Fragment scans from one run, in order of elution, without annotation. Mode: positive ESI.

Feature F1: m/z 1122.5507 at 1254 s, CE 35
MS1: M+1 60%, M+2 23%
DOMINANT (>70%): [1062.466]
MINOR (10-30%): [444.411	606.370	1104.553]
TRACE (<10%): [426.323	504.379	666.381	900.392	930.342	990.463]

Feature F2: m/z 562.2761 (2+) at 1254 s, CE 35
DOMINANT (>70%): [544.427]
MAJOR (30-70%): [255.205	512.496]
MINOR (10-30%): [273.535	274.418	301.078	398.497	400.364	407.310	408.292	435.535	436.254	493.454	533.239	542.866	553.505	714.401	1092.240]

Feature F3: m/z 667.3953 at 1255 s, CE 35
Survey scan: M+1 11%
DOMINANT (>70%): [607.235]
TRACE (<10%): [578.076	649.341]

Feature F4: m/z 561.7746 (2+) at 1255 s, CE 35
DOMINANT (>70%): [255.273	399.494]
MINOR (10-30%): [256.330	273.328	381.506	382.392	400.572	435.247	501.053	516.373	519.337	533.644	544.270]
TRACE (<10%): [162.463	171.446	274.147	543.135	548.476]

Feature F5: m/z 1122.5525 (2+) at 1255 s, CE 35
DOMINANT (>70%): [1062.353]
MINOR (10-30%): [444.404	606.321	1104.502]
TRACE (<10%): [426.268	504.271	666.381	930.475	972.500	990.464]

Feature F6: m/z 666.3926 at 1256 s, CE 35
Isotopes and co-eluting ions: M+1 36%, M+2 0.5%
DOMINANT (>70%): [606.290]
TRACE (<10%): [577.167	648.400]

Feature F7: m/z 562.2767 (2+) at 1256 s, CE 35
DOMINANT (>70%): [400.521]
MAJOR (30-70%): [255.181	256.315	273.431	399.576	474.709	533.508	544.873]
MINOR (10-30%): [171.234	398.711	431.443	435.328	500.078	519.729	531.436	545.650]
TRACE (<10%): [313.283	349.494]

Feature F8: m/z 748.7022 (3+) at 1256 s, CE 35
DOMINANT (>70%): [571.247	730.196]
MAJOR (30-70%): [475.913	520.540	587.384	609.324	621.636	627.596	631.557	635.309	655.673]
MINOR (10-30%): [497.417	554.520	570.601	682.629	730.916	732.410	1123.294]

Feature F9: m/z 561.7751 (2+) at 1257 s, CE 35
DOMINANT (>70%): [255.156	399.383]
MAJOR (30-70%): [273.090	400.377	544.309]
MINOR (10-30%): [265.294	286.749	288.234	309.388	398.317	511.304	533.447]
TRACE (<10%): [161.453	218.400	303.956	339.104	449.580	506.209]

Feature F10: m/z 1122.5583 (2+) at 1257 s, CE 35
DOMINANT (>70%): [1062.415]
MAJOR (30-70%): [444.364]
MINOR (10-30%): [606.328	1104.436]
TRACE (<10%): [415.247	426.503	504.301	666.239	930.382	990.405]

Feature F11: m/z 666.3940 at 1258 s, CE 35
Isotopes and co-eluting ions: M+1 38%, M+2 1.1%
DOMINANT (>70%): [606.342]
TRACE (<10%): [577.115	648.325]

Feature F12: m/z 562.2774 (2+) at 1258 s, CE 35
DOMINANT (>70%): [399.327	544.423]
MAJOR (30-70%): [255.325	398.608	400.188	530.341]
MINOR (10-30%): [172.086	179.008	191.430	256.252	364.485	382.350	397.212	412.217	426.115	516.416	533.334	896.598]

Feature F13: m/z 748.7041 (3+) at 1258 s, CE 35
DOMINANT (>70%): [307.140	544.569	551.037	590.699	731.244	918.061]
MAJOR (30-70%): [394.508	441.178	473.426	568.319	578.488	581.260	628.358	666.359	698.039	705.017	786.320	861.260]

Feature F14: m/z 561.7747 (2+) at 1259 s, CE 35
DOMINANT (>70%): [399.484	544.568]
MAJOR (30-70%): [398.406	400.373]
MINOR (10-30%): [213.175	215.481	254.329	256.475	435.304	450.400	474.600	503.169	530.123	533.362	813.086]
TRACE (<10%): [177.210	486.289	515.979]

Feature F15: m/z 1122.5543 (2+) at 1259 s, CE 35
DOMINANT (>70%): [1062.375]
MAJOR (30-70%): [444.301]
MINOR (10-30%): [606.292	1104.373]
TRACE (<10%): [426.336	504.297	666.339	930.344	990.311]

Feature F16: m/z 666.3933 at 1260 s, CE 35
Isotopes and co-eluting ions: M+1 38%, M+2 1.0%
DOMINANT (>70%): [606.319]
TRACE (<10%): [577.103	648.400]

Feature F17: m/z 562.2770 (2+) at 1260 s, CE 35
DOMINANT (>70%): [400.373	544.336]
MAJOR (30-70%): [186.283	207.194	255.312	256.594	273.210	364.558	381.485	386.376	398.212	399.119	507.151	515.811	522.195	545.650	636.259]
MINOR (10-30%): [161.161]

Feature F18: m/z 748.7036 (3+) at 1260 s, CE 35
DOMINANT (>70%): [731.321]
MAJOR (30-70%): [374.965	557.160	610.467	681.080	731.943]
MINOR (10-30%): [338.016	417.277	586.556	602.432	626.975	628.448	629.469	658.441	721.369	727.070	732.866	1125.457]

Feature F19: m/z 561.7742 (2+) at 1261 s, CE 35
DOMINANT (>70%): [399.397]
MAJOR (30-70%): [398.435	429.683	474.376	474.982	533.442	544.296]
MINOR (10-30%): [255.077	279.155	317.199	386.307	389.972	400.523	435.237	497.178	515.178	545.046	710.949]

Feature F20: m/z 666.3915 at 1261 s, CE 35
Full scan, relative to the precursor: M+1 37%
DOMINANT (>70%): [606.314]
TRACE (<10%): [577.157	648.328]

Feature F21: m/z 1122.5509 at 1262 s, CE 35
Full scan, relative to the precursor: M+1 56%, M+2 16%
DOMINANT (>70%): [1062.392]
MINOR (10-30%): [444.341	606.372	1104.448]
TRACE (<10%): [426.314	504.352	666.416	930.413	990.386]

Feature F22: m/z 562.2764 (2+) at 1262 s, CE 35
DOMINANT (>70%): [474.278	533.265]
MAJOR (30-70%): [255.236	399.467	465.114	474.982	544.518]
MINOR (10-30%): [256.295	398.743	400.320	418.246	426.998	487.565	711.691	712.305	838.517	856.284	942.441]

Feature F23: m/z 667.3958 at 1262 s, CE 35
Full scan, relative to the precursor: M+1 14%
DOMINANT (>70%): [607.240]
TRACE (<10%): [578.208	649.390]

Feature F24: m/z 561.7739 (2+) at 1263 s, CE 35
DOMINANT (>70%): [399.445]
MAJOR (30-70%): [400.375	474.393	506.022	515.072	544.509]
MINOR (10-30%): [380.526	398.435	402.987	414.243	415.338	429.931	470.605	492.114	523.520	529.893	543.289	667.602]

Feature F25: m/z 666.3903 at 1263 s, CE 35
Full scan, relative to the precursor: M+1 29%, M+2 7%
DOMINANT (>70%): [606.300]
TRACE (<10%): [577.178	648.438]

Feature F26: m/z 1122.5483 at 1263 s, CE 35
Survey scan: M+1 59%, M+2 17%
DOMINANT (>70%): [1062.378]
MINOR (10-30%): [444.355	606.309	1104.515]
TRACE (<10%): [426.477	504.407	666.419	930.443	972.545	990.480]

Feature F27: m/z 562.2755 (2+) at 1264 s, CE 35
DOMINANT (>70%): [533.560	544.432	548.663]
MAJOR (30-70%): [474.946	531.554	545.341]
MINOR (10-30%): [399.476	400.352	488.618	511.644	512.528	530.148	553.709	697.476	856.537	857.598]
TRACE (<10%): [319.230	549.720]

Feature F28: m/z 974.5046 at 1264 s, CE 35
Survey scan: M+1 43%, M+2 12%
DOMINANT (>70%): [914.356]
TRACE (<10%): [444.271	956.603]

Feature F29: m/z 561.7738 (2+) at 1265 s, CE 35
DOMINANT (>70%): [399.160	533.336	544.445]
MAJOR (30-70%): [474.606	543.379]
MINOR (10-30%): [237.124	255.129	273.311	432.245	465.233	475.486	518.635	530.184	531.253	538.452	545.480	546.301	856.429]

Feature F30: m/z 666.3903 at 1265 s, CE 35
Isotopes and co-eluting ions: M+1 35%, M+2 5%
DOMINANT (>70%): [606.328]
TRACE (<10%): [577.280	648.417]

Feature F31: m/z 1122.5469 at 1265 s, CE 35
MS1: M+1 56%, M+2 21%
DOMINANT (>70%): [1062.473]
MINOR (10-30%): [444.290	606.350	1104.441]
TRACE (<10%): [426.337	504.307	930.524	990.444]

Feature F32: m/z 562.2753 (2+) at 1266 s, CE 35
DOMINANT (>70%): [533.630	544.546	545.261]
MAJOR (30-70%): [474.852	548.789]
MINOR (10-30%): [319.225	397.024	399.733	432.966	465.573	484.528	500.657	512.564	530.139	549.506	553.378	838.596	856.301]

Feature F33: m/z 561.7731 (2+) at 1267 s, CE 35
DOMINANT (>70%): [399.359	474.367	533.468]
MAJOR (30-70%): [400.382	475.031	530.180	543.301	544.506]
MINOR (10-30%): [256.363	397.214	468.586	488.300	511.825	518.407	538.560	612.632	620.010	856.480]

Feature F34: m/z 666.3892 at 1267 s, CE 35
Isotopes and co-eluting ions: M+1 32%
DOMINANT (>70%): [606.359]
TRACE (<10%): [577.214	648.291]

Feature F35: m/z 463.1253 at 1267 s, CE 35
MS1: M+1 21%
DOMINANT (>70%): [398.337	454.179]
MAJOR (30-70%): [316.061	444.395	445.311]
MINOR (10-30%): [301.104	325.213	391.240	403.175	408.826	416.303	426.379	427.229	446.805]
TRACE (<10%): [246.224	287.355	372.691	419.198]

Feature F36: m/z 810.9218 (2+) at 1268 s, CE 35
DOMINANT (>70%): [736.646]
MAJOR (30-70%): [680.069]
MINOR (10-30%): [666.051	722.538	788.107	1164.491]
TRACE (<10%): [681.038	728.205	793.581	994.396	1065.459	1066.431	1165.504	1221.485	1222.581]

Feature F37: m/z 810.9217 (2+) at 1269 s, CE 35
DOMINANT (>70%): [736.558]
MAJOR (30-70%): [680.029]
MINOR (10-30%): [666.050	722.613	737.409	788.095	1164.485	1165.477]
TRACE (<10%): [308.296	680.906	727.717	793.439	994.377	1065.451	1066.434	1221.510	1222.534]

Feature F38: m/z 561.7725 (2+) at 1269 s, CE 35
DOMINANT (>70%): [399.430	475.101	533.239]
MAJOR (30-70%): [398.561	400.397	432.289	474.399	543.129]
MINOR (10-30%): [426.851	429.339	433.281	515.000	540.378	549.541	552.227	666.276	711.518	759.966]

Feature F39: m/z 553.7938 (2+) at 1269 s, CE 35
DOMINANT (>70%): [690.518]
MAJOR (30-70%): [504.797	541.809	547.707	575.465	631.728	632.348	733.126]
MINOR (10-30%): [425.886	456.881	472.244	481.245	489.609	498.584	521.144	531.962	534.214	676.517]

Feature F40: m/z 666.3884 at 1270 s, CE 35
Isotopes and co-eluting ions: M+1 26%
DOMINANT (>70%): [606.356]
TRACE (<10%): [577.267	648.414]

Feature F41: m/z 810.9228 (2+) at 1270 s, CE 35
DOMINANT (>70%): [736.558]
MAJOR (30-70%): [680.059]
MINOR (10-30%): [737.505	788.129	1164.464]
TRACE (<10%): [665.759	666.445	680.909	722.361	722.991	727.638	792.766	793.512	994.458	1065.399	1165.529	1221.608	1222.687]

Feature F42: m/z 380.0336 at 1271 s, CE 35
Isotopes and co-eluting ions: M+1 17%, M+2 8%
DOMINANT (>70%): [311.930]

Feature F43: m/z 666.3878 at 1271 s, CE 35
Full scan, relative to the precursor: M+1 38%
DOMINANT (>70%): [606.361]
TRACE (<10%): [577.253	648.303]

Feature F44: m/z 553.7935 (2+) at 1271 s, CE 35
DOMINANT (>70%): [690.560]
MAJOR (30-70%): [457.023	472.230	533.341	534.099	536.622	541.949	575.594	621.818	632.149	676.447	733.065]
MINOR (10-30%): [421.037	462.014	481.476	489.312	518.404	527.917]

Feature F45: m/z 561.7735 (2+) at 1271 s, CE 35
DOMINANT (>70%): [474.882	543.424]
MAJOR (30-70%): [399.340	432.335	474.182	480.290	512.029	533.326	538.432	544.359]
MINOR (10-30%): [219.239	398.625	400.514	430.296	462.291	471.617	529.497	552.855]

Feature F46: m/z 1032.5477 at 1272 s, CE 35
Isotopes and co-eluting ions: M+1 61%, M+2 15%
DOMINANT (>70%): [414.372]
MAJOR (30-70%): [396.440	576.357]
MINOR (10-30%): [900.375	1014.461]
TRACE (<10%): [435.273	738.528	870.616]

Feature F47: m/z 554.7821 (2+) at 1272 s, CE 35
DOMINANT (>70%): [536.328]
MAJOR (30-70%): [464.261	473.366	508.860	519.921	520.993	533.669	537.438	542.654	692.245	702.494]
MINOR (10-30%): [392.424	394.195	482.151	499.688	529.287	538.271	624.573]

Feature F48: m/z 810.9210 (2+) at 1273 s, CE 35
DOMINANT (>70%): [680.011	736.310	736.969]
MAJOR (30-70%): [1164.523]
MINOR (10-30%): [665.983	722.320	723.082	787.893	788.517	793.278	1065.427	1165.537	1221.513]
TRACE (<10%): [680.944	727.640	994.466	1066.533	1222.589]

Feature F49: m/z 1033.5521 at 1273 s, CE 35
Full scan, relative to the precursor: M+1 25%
DOMINANT (>70%): [414.429	415.425]
MAJOR (30-70%): [396.366	397.350	577.452]
MINOR (10-30%): [576.381	901.374]
TRACE (<10%): [368.412	739.368	900.358	1016.580]

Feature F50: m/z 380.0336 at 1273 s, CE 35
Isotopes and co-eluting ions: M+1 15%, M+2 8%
DOMINANT (>70%): [311.963]

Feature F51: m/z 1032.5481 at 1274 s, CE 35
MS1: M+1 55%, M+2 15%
DOMINANT (>70%): [414.401]
MAJOR (30-70%): [396.376]
MINOR (10-30%): [576.450	900.529]
TRACE (<10%): [435.187	738.418]

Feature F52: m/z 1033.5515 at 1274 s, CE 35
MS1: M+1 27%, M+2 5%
DOMINANT (>70%): [414.349	415.467]
MAJOR (30-70%): [396.301	576.443]
MINOR (10-30%): [397.362	577.393	901.420]
TRACE (<10%): [738.455	739.425	871.696	900.195	1015.580]

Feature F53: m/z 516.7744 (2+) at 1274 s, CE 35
DOMINANT (>70%): [498.341]
MAJOR (30-70%): [336.215	354.135	368.078	439.907	456.089	457.608	499.214]
MINOR (10-30%): [241.930	318.301	355.080	407.799	422.686	473.349	481.437	507.982	514.972	739.996]

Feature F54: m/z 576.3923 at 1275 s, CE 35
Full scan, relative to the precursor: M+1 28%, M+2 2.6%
DOMINANT (>70%): [255.186	414.337]
MAJOR (30-70%): [396.439]
MINOR (10-30%): [273.218	435.200]
TRACE (<10%): [173.212	368.241	386.443	558.357]

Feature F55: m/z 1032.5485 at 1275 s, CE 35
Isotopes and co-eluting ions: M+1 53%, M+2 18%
DOMINANT (>70%): [414.349]
MAJOR (30-70%): [576.431]
MINOR (10-30%): [396.380	900.579]
TRACE (<10%): [386.411	435.181	738.377]

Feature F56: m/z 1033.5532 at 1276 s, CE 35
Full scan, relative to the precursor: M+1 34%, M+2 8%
DOMINANT (>70%): [414.290	415.415]
MAJOR (30-70%): [577.453]
MINOR (10-30%): [396.399	397.392	576.379	901.336]
TRACE (<10%): [368.422	435.314	738.702	739.450]

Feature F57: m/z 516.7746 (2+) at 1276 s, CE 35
DOMINANT (>70%): [498.346]
MAJOR (30-70%): [301.265	307.045	385.172	426.054	456.964	485.552	502.177	535.807	536.418]
MINOR (10-30%): [323.179	371.428	441.130	446.624	452.078	499.413	506.458	725.469]

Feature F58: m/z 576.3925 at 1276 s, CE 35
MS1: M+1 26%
DOMINANT (>70%): [255.206]
MAJOR (30-70%): [396.433	414.333]
MINOR (10-30%): [273.327	435.276]
TRACE (<10%): [368.272	558.397]

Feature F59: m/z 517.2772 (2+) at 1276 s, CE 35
DOMINANT (>70%): [355.127]
MAJOR (30-70%): [325.328	420.600	495.006	499.208]
MINOR (10-30%): [248.132	317.205	337.290	354.323	362.232	388.916	405.421	413.687	463.534	469.379	473.512	492.576	500.257]

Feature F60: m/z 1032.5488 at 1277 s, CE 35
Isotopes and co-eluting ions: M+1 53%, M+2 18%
DOMINANT (>70%): [414.376]
MAJOR (30-70%): [396.469	576.326]
MINOR (10-30%): [900.390]
TRACE (<10%): [435.236	558.567	738.455	1014.482]

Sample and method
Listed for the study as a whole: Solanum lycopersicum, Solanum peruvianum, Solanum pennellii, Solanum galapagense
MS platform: LTQ-FT (Thermo Fisher Scientific)
Run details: tissue: fruit; cultivar: LA0716; organism: Solanum pennellii
Dataset: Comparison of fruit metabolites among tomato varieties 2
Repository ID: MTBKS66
